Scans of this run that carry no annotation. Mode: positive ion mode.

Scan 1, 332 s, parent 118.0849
116.9612 11
118.0084 22
118.0857 100
118.1489 3

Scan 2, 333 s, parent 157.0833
81.2036 15
81.4510 3
118.0387 23
145.5579 39
157.0815 100

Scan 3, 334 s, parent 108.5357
86.0039 47
87.0061 59
89.5050 46
89.8080 52
97.5099 43
98.5108 100
98.9860 38

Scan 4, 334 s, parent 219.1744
105.0373 32
113.9600 20
134.0103 28
137.8299 20
144.0056 48
149.1514 8
158.8984 4
173.0457 29
177.9494 31
201.1601 33
219.1711 100

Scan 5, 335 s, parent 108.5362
87.0005 50
89.5087 43
97.5139 100
98.5092 75
106.5319 31

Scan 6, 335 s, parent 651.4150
89.0593 45
97.1099 53
124.0311 55
124.0796 66
133.0879 100
177.1117 49
208.1389 53
219.7960 60
221.1373 59
243.1416 48
301.8583 80
374.0827 53
408.2507 50
454.0720 69
485.3130 56
593.3362 48
621.3636 67
631.2943 56
639.3569 61
644.5703 64
646.4391 46
649.5463 58

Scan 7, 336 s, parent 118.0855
107.0228 12
118.0843 100

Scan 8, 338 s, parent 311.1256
85.1028 17
101.0576 11
127.1456 16
142.9382 31
142.9980 2
196.0831 20
198.9498 21
226.9355 11
253.2162 16
293.2100 13
309.1307 13
309.1621 10
311.1299 100

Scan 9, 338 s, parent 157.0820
156.8275 8
157.0823 100
157.4580 20
157.5179 7

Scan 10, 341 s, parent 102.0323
79.0155 58
79.0892 9
84.9579 27
88.0237 100
88.8890 18
90.9191 8
95.0365 22
97.0247 29
100.0469 7

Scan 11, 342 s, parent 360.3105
132.1019 49
139.0741 18
170.9908 17
174.9650 29
197.0083 9
203.0647 7
204.9956 33
247.1160 17
255.2295 26
256.0457 14
256.2398 15
285.1739 28
305.2419 29
321.1681 17
322.0344 15
322.7269 4
339.2326 24
340.8676 11
342.8930 30
358.0772 32
360.3057 100

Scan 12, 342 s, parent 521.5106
83.0835 50
133.0819 37
157.0740 35
177.1094 37
203.0477 38
250.9213 34
257.2560 46
269.1272 31
271.1203 37
299.9268 43
321.9203 43
404.6550 32
470.2214 34
481.9373 39
496.3187 31
498.4868 44
502.8595 35
505.3368 100
507.4953 45
509.4970 39
512.3235 54
518.2036 37

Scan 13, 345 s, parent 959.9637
117.0901 50
124.0808 67
133.0820 53
134.0930 68
146.0956 77
157.0840 100
190.1290 65
201.1147 63
221.1389 50
234.1495 68
243.1568 56
250.2983 69
351.2149 75
373.8940 57
461.0157 54
483.0816 49
604.3595 54
640.3621 53
837.4189 75
866.3489 64
958.0772 52
959.9564 66

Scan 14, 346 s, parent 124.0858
91.0272 45
124.0868 100

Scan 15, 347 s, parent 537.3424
95.0811 49
120.1147 46
127.1477 55
133.0858 100
177.1086 47
186.1134 50
199.1235 63
210.1166 63
217.1336 61
233.0890 48
236.1707 55
248.2392 55
254.1406 47
289.1559 50
325.2461 54
397.2153 54
459.3482 45
504.3854 66
525.2830 50
528.8658 55
532.6489 46
535.8307 55

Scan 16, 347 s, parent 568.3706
89.0596 31
122.0660 36
133.0861 100
144.0769 28
157.0889 28
161.1211 38
171.1728 33
175.0965 31
177.1174 32
188.1012 30
221.1358 30
223.2072 55
232.1217 29
243.1382 32
275.0066 27
337.0830 27
370.0789 28
392.1008 27
417.2407 29
526.5184 29
547.5300 29
549.3737 30

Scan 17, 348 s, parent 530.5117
83.0883 52
91.0595 58
117.0881 31
133.0867 36
177.1124 41
221.1524 100
243.1261 48
251.1233 39
301.2163 36
339.2295 29
347.1957 50
349.1135 49
350.8987 31
459.2892 44
470.3471 50
498.4876 45
510.0005 49
511.2899 64
512.3693 33
520.0161 47
522.8489 44
526.8249 35

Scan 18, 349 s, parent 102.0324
79.0172 79
85.8822 27
88.0219 100
97.0296 92
97.9935 49
100.0313 57

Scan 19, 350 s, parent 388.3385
132.1036 62
167.0341 29
188.0197 22
194.9852 32
256.9662 27
269.1210 20
281.0332 26
281.2494 25
282.2610 30
322.6702 20
326.9015 31
328.9102 16
345.1576 27
358.2282 18
359.2486 16
370.3433 34
386.3341 100
388.3412 75

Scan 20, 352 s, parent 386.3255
93.0700 13
104.0736 13
132.0999 32
147.1211 10
179.0888 13
184.0795 7
253.1181 13
281.2471 23
281.3164 21
282.2541 12
293.1725 18
302.1310 12
304.1039 9
310.0331 9
347.2028 10
357.2315 13
365.0822 17
368.2723 10
369.1656 17
371.1622 17
384.2946 9
386.3236 100

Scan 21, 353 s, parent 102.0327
79.0169 70
81.0692 7
88.0218 100
97.0256 34
100.0330 41

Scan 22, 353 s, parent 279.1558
149.0208 100
152.9357 61
178.9690 35
191.0850 42
196.0581 45
207.0503 45
213.0837 35
222.1986 39
225.0735 49
259.9671 34
261.1320 48
262.9825 63
279.1565 66

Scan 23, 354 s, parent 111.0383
79.0167 75
87.0078 55
88.0233 73
98.0171 75
99.0088 100
100.0290 93
111.0373 63

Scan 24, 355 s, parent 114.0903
103.0074 21
114.0904 100

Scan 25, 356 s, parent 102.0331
79.0141 38
88.0223 100
90.9665 15
97.0275 44
100.0270 34

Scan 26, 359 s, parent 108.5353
86.9986 52
98.5102 100

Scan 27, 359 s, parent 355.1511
110.0633 19
113.0787 21
120.9879 26
135.1541 14
142.9410 39
143.0005 22
187.0640 20
193.0495 26
213.1361 20
275.1915 18
295.0409 15
295.1946 30
295.2254 18
308.2610 20
323.2238 27
326.8761 14
330.2238 16
331.2114 20
334.1660 15
349.3102 29
353.1552 20
355.1512 100

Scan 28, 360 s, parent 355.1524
95.0134 12
129.0718 18
142.9352 22
213.1536 5
238.9502 16
254.0934 10
275.1488 19
278.1214 16
282.2744 14
297.2306 16
297.8994 20
313.1812 25
319.7877 8
326.8871 11
329.2853 18
331.1915 16
331.3014 13
336.2773 20
337.2587 26
353.1703 16
353.2899 23
355.1511 100

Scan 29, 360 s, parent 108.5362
88.0066 24
95.6734 24
97.5109 31
98.0132 25
98.5116 100

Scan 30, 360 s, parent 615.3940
102.0675 40
133.0821 34
153.1695 43
177.1124 100
256.7910 37
273.2526 31
283.1736 37
300.2268 43
318.2892 40
322.1955 38
325.2179 34
333.2057 44
398.2347 39
431.9759 31
496.0670 37
517.1504 30
535.0750 37
561.2266 37
561.3491 40
561.6789 35
570.7758 32
597.3965 34

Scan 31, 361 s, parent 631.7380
87.0469 67
173.0770 56
176.1453 65
177.1102 55
191.0934 62
213.1101 71
229.2144 52
298.1636 57
346.2258 60
355.1607 56
357.2332 55
441.2685 69
542.0599 63
573.3529 57
574.4626 61
582.3564 52
595.4156 55
611.3995 69
613.9133 62
615.8852 57
625.5484 55
629.4743 100

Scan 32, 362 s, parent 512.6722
89.0579 100
133.0814 52
177.1127 67
189.1637 34
199.1351 36
210.1118 52
231.0603 44
247.1915 45
277.7205 35
279.8449 38
302.2075 41
324.1756 37
324.2221 39
354.2548 39
383.1346 40
462.2595 38
487.3038 38
500.3582 38
503.3199 39
507.0106 44
508.6503 37
509.3141 50

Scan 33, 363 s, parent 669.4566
103.0863 55
123.1184 53
124.0776 50
155.0947 48
225.0141 48
229.2165 44
232.1342 47
233.0711 54
275.1522 46
288.9300 50
396.9664 46
504.5828 60
510.0052 67
595.2751 45
595.3673 54
595.9010 49
611.3154 46
613.3226 52
638.3825 49
645.4088 57
661.9428 50
669.4515 100

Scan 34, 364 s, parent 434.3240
132.0993 19
133.0845 7
133.1005 9
149.0251 3
154.0837 5
214.9949 5
219.1747 5
224.9485 7
269.2092 3
284.1848 3
284.2720 5
295.2017 4
352.2183 3
370.2248 6
372.1890 4
383.6600 6
397.1921 4
405.1558 4
409.1873 4
413.0247 4
416.7745 3
434.3241 100

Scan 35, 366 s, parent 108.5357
97.5150 56
98.5137 100

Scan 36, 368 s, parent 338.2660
115.0384 12
147.0439 12
151.0900 12
157.0815 10
178.9664 7
201.1175 10
241.2510 4
276.1486 16
281.0963 14
295.0237 7
296.9664 15
299.1631 6
316.1750 10
317.2257 4
334.6603 6
338.2647 100

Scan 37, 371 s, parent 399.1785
109.1019 25
142.9363 39
154.0985 15
191.1401 17
267.1548 16
296.2888 7
313.2129 19
316.9004 13
339.2231 13
343.1476 15
343.2397 14
347.2031 18
355.6666 15
357.2242 15
372.0132 13
375.2103 18
380.3145 10
382.9049 11
399.1780 100

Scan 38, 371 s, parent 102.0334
79.0203 37
87.9637 49
88.0066 44
88.0234 100
91.0254 42
97.0275 46

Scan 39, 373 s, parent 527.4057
114.0979 14
140.0686 100
141.0662 19
151.1538 22
176.0557 25
188.1042 21
213.1130 18
232.1221 19
246.0082 17
268.0980 18
282.1943 24
295.9570 24
313.1953 12
372.8957 14
375.1873 14
410.3221 34
422.4431 18
435.1592 16
444.9763 14
503.3107 19
514.6534 16
525.4159 15

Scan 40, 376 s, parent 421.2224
133.0844 16
184.0769 31
232.8495 11
264.1833 16
293.9527 16
303.1861 12
320.2926 19
341.2647 100
341.9443 13
342.2728 30
343.2803 15
360.1459 14
374.9984 11
381.1950 13
399.1834 18
402.2237 15
404.7915 13
421.2221 19

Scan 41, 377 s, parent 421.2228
199.8567 12
210.9130 7
258.9971 16
260.9364 13
277.0946 10
286.9531 8
295.1914 12
295.2324 14
311.0038 8
323.2650 14
337.0945 11
339.3320 11
341.1619 10
341.2628 100
341.3139 19
341.3859 6
341.8661 8
342.2711 10
342.8200 7
343.2760 17
344.1611 13
401.0804 6

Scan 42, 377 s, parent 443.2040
142.9388 43
187.9952 42
195.1213 37
270.2442 31
282.8994 40
306.9398 23
308.1949 24
309.1237 34
309.1869 31
312.1092 30
313.2024 23
323.2276 50
347.0957 31
355.3144 20
361.2485 30
363.3070 35
364.3195 26
384.1547 42
385.0007 23
386.7816 22
398.0047 43
443.2042 100

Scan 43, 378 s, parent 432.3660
103.0499 8
136.1173 9
146.0957 12
176.1281 11
177.1339 11
178.1350 9
203.0677 7
211.2104 9
226.9595 7
240.7913 8
283.2607 28
284.2815 9
285.2682 7
316.9356 8
322.9058 12
360.7950 7
367.2735 8
370.3278 10
373.2180 7
411.2526 9
413.2183 8
432.3673 100

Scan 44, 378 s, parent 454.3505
109.0998 19
133.0867 16
144.0770 17
149.0929 10
176.1303 49
177.1096 16
180.1359 12
236.1250 17
252.1355 15
333.1347 10
351.8450 11
352.2441 12
353.1888 11
359.2145 20
371.1699 12
373.2065 10
379.6826 15
415.2414 10
419.1932 13
437.1851 11
452.3282 12
454.3541 100

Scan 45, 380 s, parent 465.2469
99.1124 17
155.0996 24
157.0889 20
177.1121 23
218.9213 20
258.9935 18
285.1705 14
336.7874 16
385.1561 20
385.2928 100
386.2993 44
386.3574 15
401.1674 15
406.1360 14
410.3299 16
419.2015 15
420.1940 19
420.9645 15
438.1953 14
444.1498 16
458.1601 17
462.2799 16

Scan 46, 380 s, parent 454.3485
120.9812 26
133.0888 40
135.1124 29
166.0743 33
176.1269 27
177.1147 26
191.1426 30
193.0880 30
210.1195 24
239.0881 25
248.1828 38
249.0166 25
275.1484 21
294.9007 27
336.2039 28
345.2309 31
366.3327 23
371.1530 27
399.2186 24
437.1922 23
439.3447 23
454.3470 100

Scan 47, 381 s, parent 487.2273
135.1147 15
148.0609 15
179.1738 17
189.8311 13
241.1614 10
243.1506 14
315.6695 20
320.6766 19
367.2884 9
379.2253 9
394.2097 11
403.1448 11
406.2883 11
407.3268 13
408.1337 13
408.2863 10
419.1730 12
434.7025 15
443.1951 15
467.1828 16
473.3174 16
487.2287 100

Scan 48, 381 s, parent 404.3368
147.0656 5
282.9158 4
283.2634 100
284.2657 27
285.2655 7
331.9202 4
404.3362 97

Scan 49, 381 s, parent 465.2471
124.0797 13
133.0839 9
173.0690 9
188.1040 12
215.9401 16
232.1340 13
251.0821 11
267.0896 10
283.1767 11
287.9134 9
290.1881 8
339.1486 10
342.1206 10
364.3115 10
368.9708 12
369.8343 10
377.0453 9
385.2910 100
386.2951 47
387.2927 9
419.1679 10
465.2473 9

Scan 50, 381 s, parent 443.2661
99.0413 29
113.0597 32
124.9938 24
151.0974 21
161.1338 24
191.0713 21
207.1060 22
214.9130 19
252.0786 20
257.2434 27
267.0149 26
301.0401 23
333.0657 23
363.3080 100
364.3059 33
393.2001 21
401.1596 33
428.3060 20
437.1767 22
438.2039 24
440.3915 22
441.2639 23

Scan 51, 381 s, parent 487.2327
89.0553 14
133.0841 20
166.0847 20
177.1096 18
178.1137 16
188.0577 12
188.1095 19
240.1222 12
247.2412 17
305.2178 14
310.9860 16
327.2859 13
353.2111 12
367.2912 13
394.2099 14
407.3319 13
408.3428 12
419.1679 12
435.1920 15
445.1227 14
470.2691 15
487.2280 100

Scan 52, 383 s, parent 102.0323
79.5177 41
81.5220 43
81.8516 8
84.9544 15
88.0214 41
90.5235 79
97.0296 32
99.5290 100

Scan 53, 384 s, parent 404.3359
147.0641 13
183.0750 8
207.0562 8
214.9657 9
239.1592 8
283.2640 100
284.2687 21
285.2696 8
286.3271 7
287.0609 8
297.2727 17
304.1944 7
312.9948 8
370.2324 6
381.1836 8
383.8236 7
385.2884 9
386.2852 6
389.8843 6
396.8752 9
402.3595 16
404.3364 61

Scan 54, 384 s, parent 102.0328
79.0147 100
88.0229 87
91.0292 54
97.0274 84

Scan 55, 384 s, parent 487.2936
88.8910 20
89.0635 24
130.0471 20
133.0880 24
134.0863 19
144.0795 25
166.0208 35
239.1519 42
239.9561 20
257.2404 26
302.2903 20
304.1978 30
316.0128 23
382.2945 18
403.7484 18
403.9482 24
407.3322 100
408.3410 20
419.1928 23
438.2044 25
440.0624 21
457.0297 27

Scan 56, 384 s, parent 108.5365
82.9941 100
88.9510 24
89.9663 79

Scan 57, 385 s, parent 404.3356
83.0810 44
95.0792 21
109.0935 25
129.0582 52
133.0843 68
195.1211 29
245.1481 25
275.1585 28
282.3043 19
283.0864 37
283.2631 100
284.2622 41
285.9333 34
334.9187 24
346.2071 42
361.1047 25
362.8938 34
363.3029 40
369.1924 27
374.2326 24
402.3551 27
404.3296 86

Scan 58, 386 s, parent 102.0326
79.0132 29
88.0223 100
88.0681 12
88.1241 8
98.0289 43

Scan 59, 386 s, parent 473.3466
80.9494 60
133.0820 40
208.8536 43
219.0597 65
232.1189 41
233.1528 43
257.9262 25
279.8346 55
305.1762 27
351.0065 51
355.0031 27
356.8484 46
398.3654 52
400.4632 29
403.8160 47
407.0704 16
413.2628 29
446.2013 47
450.8622 36
455.8613 26
470.6918 12
473.3451 100

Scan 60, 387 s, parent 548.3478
87.0442 61
89.0570 49
97.0629 45
117.0903 53
125.0383 67
133.0850 83
164.1077 46
219.1246 53
231.0239 68
232.1281 51
263.2310 51
297.0935 47
329.1915 50
384.1858 65
420.9652 46
459.2764 100
468.3911 88
471.7365 54
516.2917 46
526.9924 48
531.4894 47
536.9989 47

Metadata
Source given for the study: Homo sapiens
Acquired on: maXis
Material: personal beauty product
Method: UPLC-Q-TOF maXis positive mode
Title: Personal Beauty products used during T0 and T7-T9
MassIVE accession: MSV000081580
